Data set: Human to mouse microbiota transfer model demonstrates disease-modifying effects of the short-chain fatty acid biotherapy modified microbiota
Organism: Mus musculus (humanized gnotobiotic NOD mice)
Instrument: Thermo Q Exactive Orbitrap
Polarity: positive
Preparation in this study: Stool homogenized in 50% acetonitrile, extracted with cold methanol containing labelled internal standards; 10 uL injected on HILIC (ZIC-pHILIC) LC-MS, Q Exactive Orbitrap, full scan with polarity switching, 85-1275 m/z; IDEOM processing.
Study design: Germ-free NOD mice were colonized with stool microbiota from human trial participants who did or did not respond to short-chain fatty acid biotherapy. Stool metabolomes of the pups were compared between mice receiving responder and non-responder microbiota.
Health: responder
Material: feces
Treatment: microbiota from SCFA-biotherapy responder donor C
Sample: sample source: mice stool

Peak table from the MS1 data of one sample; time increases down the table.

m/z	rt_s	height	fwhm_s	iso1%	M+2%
275.1604	678	9.3e5	34	-	-
333.1157	679	3.6e6	13	-	-
343.1983	679	3.2e6	21	-	-
112.0508	679	2.0e6	18	-	-
184.0815	679	1.4e6	12	-	-
288.0882	679	1.3e6	17	-	-
369.1664	679	1.3e6	31	-	-
208.0422	679	1.2e6	14	-	-
158.0928	680	4.5e6	16	-	-
236.1142	680	3.3e6	26	-	-
380.1556	680	1.4e6	36	-	-
398.2293	680	1.2e6	25	-	-
341.1492	680	1.1e6	16	-	-
190.0716	680	1.1e6	30	-	-
245.1613	680	4.7e6	16	-	-
333.1553	680	3.6e6	15	-	-
296.0744	680	2.7e6	16	-	-
256.1298	680	2.6e6	38	-	-
403.1833	680	9.7e5	9	-	-
342.1558	680	9.3e5	40	-	-
307.1278	681	1.0e6	12	-	-
138.0490	681	9.8e5	14	-	-
171.0851	682	3.2e6	15	-	-
104.0530	682	1.7e6	15	-	-
359.1578	682	1.2e6	14	-	-
328.1525	682	1.2e6	16	-	-
261.1813	683	3.8e6	16	-	-
255.1086	683	1.2e6	26	-	-
240.1092	683	1.2e6	38	-	-
277.1183	684	3.8e6	16	-	-
336.1924	684	3.0e6	18	21	-
483.2471	684	1.9e6	15	-	-
182.1029	684	1.8e6	14	-	-
266.1022	684	1.1e6	50	-	-
314.1722	685	2.0e6	16	-	-
344.0925	685	1.6e6	16	-	-
341.1713	685	1.4e6	30	-	-
307.1658	685	1.4e6	18	-	-
223.0830	685	1.1e6	15	-	-
111.0555	686	2.6e6	15	-	-
241.1073	686	1.6e6	16	-	-
263.0896	686	1.4e6	15	-	-
159.0768	686	1.3e6	16	-	-
357.1646	687	3.9e6	35	-	-
285.1079	687	3.0e6	17	-	-
139.0182	687	1.1e6	94	-	-
321.1448	687	9.8e5	28	-	-
229.0816	687	9.6e5	17	-	-
286.1414	688	2.7e6	28	-	-
186.0878	688	2.1e6	16	-	-
295.1290	688	2.1e6	23	-	-
391.1879	688	1.4e6	25	-	-
302.1231	688	1.2e6	9	-	-
344.1674	688	1.1e6	41	-	-
416.1580	688	1.1e6	7	-	-
111.0442	689	4.2e6	22	-	-
224.0924	689	3.9e6	42	-	-
285.1576	689	3.1e6	16	-	-
354.2024	689	1.4e6	17	-	-
335.1335	689	1.3e6	18	-	-
215.1397	689	1.3e6	23	-	-
187.0585	689	1.3e6	39	-	-
309.1448	689	1.0e6	14	-	-
180.0773	691	3.8e6	15	-	-
251.1397	691	2.4e6	16	-	-
206.0667	691	9.5e5	22	-	-
286.1060	691	2.4e6	13	-	-
177.0763	691	1.9e6	23	-	-
231.1343	692	2.0e6	22	-	-
371.1594	692	1.1e6	30	-	-
355.1631	692	9.7e5	32	-	-
291.1062	693	2.5e6	30	-	-
347.1821	693	1.2e6	22	-	-
241.0821	694	2.0e6	19	-	-
441.2105	694	1.2e6	21	-	-
282.0958	694	1.2e6	60	-	-
320.1628	695	3.6e6	18	18	-
189.0959	695	3.2e6	33	-	-
225.0873	695	1.7e6	30	-	-
431.1782	695	1.4e6	32	-	-
317.1349	695	9.6e5	45	-	-
142.0867	695	9.4e5	36	-	-
413.2187	696	1.1e6	18	-	-
349.1605	696	1.0e6	37	-	-
220.0822	696	9.4e5	66	-	-
140.0822	697	2.7e6	16	-	-
315.1185	697	2.2e6	26	-	-
127.0393	697	1.1e6	28	-	-
195.1352	697	1.0e6	16	-	-
333.1660	697	1.0e6	24	-	-
295.1656	698	4.7e6	17	-	-
189.0762	698	3.8e6	28	-	-
197.0927	698	2.4e6	33	-	-
186.0767	699	4.7e6	22	-	-
138.0553	699	3.2e6	24	-	-
399.1776	699	1.6e6	39	-	-
173.1289	699	1.1e6	13	-	-
293.1136	700	3.2e6	29	-	-
290.0866	700	2.6e6	19	-	-
385.1723	700	1.2e6	34	-	-
251.1031	701	5.0e6	18	-	-
311.1582	701	1.3e6	33	-	-
270.1458	701	9.4e5	47	-	-
211.1062	701	4.1e6	14	-	-
270.1093	701	1.7e6	20	-	-
332.1325	701	1.4e6	27	-	-
291.1339	701	1.2e6	17	-	-
356.1476	701	9.6e5	16	-	-
499.2035	701	9.5e5	54	-	-
341.1333	702	3.3e6	18	-	-
304.1389	702	2.5e6	42	-	-
189.1418	702	1.6e6	12	-	-
413.1928	702	1.3e6	21	-	-
465.2718	702	9.9e5	23	-	-
414.2028	703	3.9e6	17	27	-
388.1215	703	1.1e6	10	-	-
351.2511	703	1.1e6	27	-	-
207.0870	703	1.0e6	67	-	-
434.2270	703	9.4e5	15	-	-
316.1376	704	2.0e6	25	-	-
245.0830	704	1.1e6	20	-	-
379.1979	705	4.0e6	16	22	-
214.1081	705	2.4e6	28	-	-
309.1815	705	1.8e6	21	-	-
331.1295	705	1.7e6	26	-	-
310.0907	705	1.4e6	20	-	-
199.0703	705	1.1e6	16	-	-
271.0926	705	1.1e6	17	-	-
153.0664	705	1.1e6	19	-	-
177.0876	706	3.8e6	18	-	-
319.1506	707	1.3e6	28	-	-
404.1550	707	1.1e6	26	-	-
247.0990	707	1.0e6	13	-	-
264.1090	708	4.5e6	63	-	-
330.1159	708	3.7e6	62	-	-
127.0505	708	3.5e6	21	-	-
434.1662	708	1.5e6	58	-	-
382.1704	708	1.3e6	19	-	-
346.1618	708	1.2e6	16	-	-
226.1187	708	1.1e6	29	-	-
424.1814	708	1.1e6	44	-	-
182.0567	709	3.0e6	16	-	-
206.0452	709	2.7e6	35	-	-
213.0877	709	2.5e6	19	-	-
214.1193	709	2.4e6	17	-	-
310.1766	709	1.6e6	19	-	-
313.1036	709	1.4e6	16	-	-
147.0768	709	1.1e6	25	-	-
259.1407	709	1.0e6	18	-	-
322.1764	709	9.4e5	33	-	-
175.0720	710	3.9e6	15	-	-
247.1293	710	3.8e6	25	-	-
202.1192	710	3.0e6	16	-	-
305.1240	710	2.5e6	14	-	-
654.3106	710	1.1e6	19	-	-
174.1130	711	3.8e6	26	-	-
287.1372	711	2.1e6	15	-	-
351.1765	711	1.7e6	18	-	-
138.1029	711	1.1e6	16	-	-
299.1599	711	9.6e5	42	-	-
321.1671	711	9.5e5	19	-	-
368.1817	711	9.4e5	20	-	-
161.1006	712	3.9e6	15	-	-
316.1025	713	2.0e6	21	-	-
346.1115	713	1.2e6	29	-	-
230.1393	714	5.1e6	19	14	-
228.0985	714	4.6e6	21	13	-
192.1238	714	3.7e6	17	-	-
347.1246	714	2.8e6	31	-	-
222.0548	715	2.1e6	15	-	-
185.0926	715	1.7e6	26	-	-
355.1488	715	1.6e6	13	-	-
332.1652	715	1.5e6	22	-	-
358.1633	715	1.2e6	58	-	-
276.0966	715	1.1e6	28	-	-
262.1654	715	1.0e6	61	-	-
308.1352	716	4.0e6	71	-	-
258.1338	716	3.0e6	15	-	-
313.1528	716	3.0e6	16	-	-
205.0825	716	2.6e6	35	-	-
146.0816	716	1.6e6	22	-	-
329.0846	716	1.3e6	54	-	-
238.0714	717	3.8e6	29	-	-
264.1449	717	1.9e6	32	-	-
288.2039	717	1.4e6	28	-	-
234.0438	718	1.2e6	18	-	-
272.1358	718	1.2e6	28	-	-
240.0733	719	1.9e6	14	-	-
263.1117	719	1.8e6	23	-	-
427.1830	719	1.4e6	15	-	-
330.1543	720	5.3e6	51	-	-
104.0708	720	2.8e6	17	-	-
144.0770	720	2.3e6	15	-	-
253.0820	720	1.2e6	26	-	-
293.1500	720	1.2e6	24	-	-
317.1607	720	1.0e6	14	-	-
702.4972	720	1.0e6	70	-	-
217.1553	721	3.2e6	16	-	-
336.0671	721	2.2e6	26	-	-
368.2184	721	9.5e5	36	-	-
